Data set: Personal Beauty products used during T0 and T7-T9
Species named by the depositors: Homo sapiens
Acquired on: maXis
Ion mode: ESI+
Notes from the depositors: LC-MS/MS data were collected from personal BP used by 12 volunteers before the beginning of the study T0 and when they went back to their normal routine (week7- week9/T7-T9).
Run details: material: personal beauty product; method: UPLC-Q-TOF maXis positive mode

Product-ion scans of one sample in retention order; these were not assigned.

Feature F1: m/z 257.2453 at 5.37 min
strong (>30%): 103.0740 107.9657 109.0674 113.0563 177.1077 238.1491 248.1146 255.1024 257.2438
medium (5-30%): 95.8805 191.1764 240.1289

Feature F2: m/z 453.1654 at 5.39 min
strong (>30%): 453.1681
medium (5-30%): 134.0938 202.8840 202.9633 205.9138 267.0962 279.0934 285.1741 313.9729 324.0604 362.9311 375.7950 379.9299 387.0464 396.2407 401.0952 418.6788
weak (<5%): 133.0048 340.1559

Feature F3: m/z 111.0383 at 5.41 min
strong (>30%): 87.0031 98.5118 99.0045 99.5294 100.5076 108.5406

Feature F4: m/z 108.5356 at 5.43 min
strong (>30%): 87.0040 87.1033 96.0031 98.0219 99.0144
medium (5-30%): 95.0646 98.0061

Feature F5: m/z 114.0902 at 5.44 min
strong (>30%): 114.0905
medium (5-30%): 102.0682
weak (<5%): 78.2912

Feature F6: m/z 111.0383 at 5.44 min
strong (>30%): 79.0158 88.0215 99.0114
medium (5-30%): 98.9966

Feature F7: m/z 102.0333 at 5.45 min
strong (>30%): 79.0172 88.0223 100.0319
medium (5-30%): 82.0270 84.9570 97.0285

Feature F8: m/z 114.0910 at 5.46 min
strong (>30%): 114.0895
medium (5-30%): 83.5356 92.5442

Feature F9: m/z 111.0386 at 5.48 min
strong (>30%): 87.0009 88.0228 96.0090 97.0051 97.0288 99.0130 100.0311 100.0439 109.0384
medium (5-30%): 91.8913

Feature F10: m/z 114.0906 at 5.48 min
strong (>30%): 114.0919
medium (5-30%): 90.0162

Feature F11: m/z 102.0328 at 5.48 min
strong (>30%): 79.0167 88.0216 100.0339
medium (5-30%): 90.9940 91.0225 97.0253

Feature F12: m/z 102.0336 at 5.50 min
strong (>30%): 79.0170 88.0247 91.0206 97.0285

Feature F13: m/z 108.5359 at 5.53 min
strong (>30%): 96.0010 97.5167 98.5100
medium (5-30%): 105.1726
weak (<5%): 92.8716

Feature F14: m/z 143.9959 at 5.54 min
strong (>30%): 84.9589 133.0393
medium (5-30%): 100.0319 131.9615 143.9967

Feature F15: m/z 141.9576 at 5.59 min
strong (>30%): 81.9460 82.0241 111.0393 112.0398 131.0154 133.9627

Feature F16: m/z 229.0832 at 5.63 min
strong (>30%): 90.9789 116.9492 151.0412 151.0666 154.0944 165.0675 171.0984 177.0231 181.9771 211.2053

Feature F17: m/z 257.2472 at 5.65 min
strong (>30%): 103.0932 131.0268 179.1507 196.0950 235.0179 236.0919 239.1503 257.2451
medium (5-30%): 85.0615

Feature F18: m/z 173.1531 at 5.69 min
strong (>30%): 89.0592 167.9515 173.1514
medium (5-30%): 83.0474 87.0457 93.0669 101.0684 103.0761 113.9627 114.0901 114.9709 115.9557 126.0949 131.1131 131.9248 142.0801 149.9395 152.0501 154.8873 157.0273
weak (<5%): 153.8424

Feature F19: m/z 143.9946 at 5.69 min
strong (>30%): 84.9587 89.0567 91.0223 100.0318 101.0704 102.0340 120.0218 122.0185 125.9900 143.9939
medium (5-30%): 100.0974

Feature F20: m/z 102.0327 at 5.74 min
strong (>30%): 79.0162 88.0219 97.0265 100.0319

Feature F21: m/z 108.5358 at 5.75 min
strong (>30%): 98.5108
medium (5-30%): 90.2616 99.1649 99.3015 100.5176
weak (<5%): 98.8503

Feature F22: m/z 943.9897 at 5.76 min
strong (>30%): 617.2111 636.2772 783.0151 785.4982 943.9830
medium (5-30%): 141.1648 233.1959 297.2341 344.9986 437.1846 451.2247 451.8668 460.1322 517.7686 552.2610 596.9476 603.3813 611.9377 631.2874 642.7525 651.8162 661.2755 679.1857 679.3101 713.6461 730.9299 739.5115 740.8907 751.9926 762.3095 780.4805 789.8390 790.5767 926.9199

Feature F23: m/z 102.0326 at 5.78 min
strong (>30%): 79.0164 88.0225 97.0301 100.0353
medium (5-30%): 79.0300 79.1025 97.9177
weak (<5%): 88.0709

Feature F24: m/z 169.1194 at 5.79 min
strong (>30%): 91.0547 133.9628 151.0958 169.1184

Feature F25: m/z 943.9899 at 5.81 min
strong (>30%): 125.0301 352.6618 879.5670 943.9904
medium (5-30%): 222.1398 318.9738 384.1928 405.7953 492.8119 498.8900 529.1984 548.9670 572.3277 575.1371 589.1429 603.2050 622.6057 631.7115 648.5713 688.9342 712.7269 719.0087 756.9775 788.3751 797.0509 800.8383 843.8192 844.5990 854.9086 878.5355 884.1423 902.0605 941.4838
weak (<5%): 688.6994

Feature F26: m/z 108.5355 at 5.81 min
strong (>30%): 98.5110

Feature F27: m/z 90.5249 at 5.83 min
strong (>30%): 79.0140 88.0241 90.5261

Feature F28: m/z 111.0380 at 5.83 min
strong (>30%): 87.0049 88.0260 96.0108 97.0268 98.0159 99.0123 106.0202 109.0361
medium (5-30%): 98.8997

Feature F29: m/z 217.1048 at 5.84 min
strong (>30%): 177.0149 182.1565 217.1037

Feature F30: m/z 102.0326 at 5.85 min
strong (>30%): 79.0193 88.0229
medium (5-30%): 79.0317 97.0285 100.0318

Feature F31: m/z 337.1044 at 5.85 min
strong (>30%): 337.1056
medium (5-30%): 145.0650 151.0957 168.9466 208.8828 212.0408 273.1441 284.1478 291.1270 295.1126 298.3145 314.1422 330.1260

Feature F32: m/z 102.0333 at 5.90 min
strong (>30%): 79.0163 88.0226
medium (5-30%): 97.0293 100.0359

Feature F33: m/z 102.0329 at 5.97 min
strong (>30%): 79.0156 88.0220 91.0281 97.0266
medium (5-30%): 81.9820 92.0609

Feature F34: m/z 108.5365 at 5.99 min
strong (>30%): 98.5111
medium (5-30%): 87.0013 89.5057 97.5147 98.0114 98.4909 98.7258

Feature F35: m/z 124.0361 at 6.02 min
strong (>30%): 79.0176 82.0198 88.0204 91.0262 100.0326 109.0370 124.0355
medium (5-30%): 109.0777

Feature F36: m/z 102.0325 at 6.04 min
strong (>30%): 79.0170 88.0230
medium (5-30%): 88.0783 91.0281 97.0281 97.1245 100.0299

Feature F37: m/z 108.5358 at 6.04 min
strong (>30%): 87.0013 97.5158 98.5118
medium (5-30%): 87.0495 87.1664 100.2627 108.5345
weak (<5%): 98.6863

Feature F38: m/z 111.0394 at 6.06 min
strong (>30%): 79.0187 88.0019 88.0217 90.0068 97.0266 98.9690 99.0130
medium (5-30%): 107.9368

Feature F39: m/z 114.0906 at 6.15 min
strong (>30%): 114.0908

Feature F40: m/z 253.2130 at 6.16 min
strong (>30%): 83.0204 95.0841 97.9945 147.1172 170.9814 180.1101 188.8992 190.7919 193.0448 200.0879 204.8372 205.1617 208.1826 209.0641 220.1771 229.9922 236.1776
medium (5-30%): 95.1325
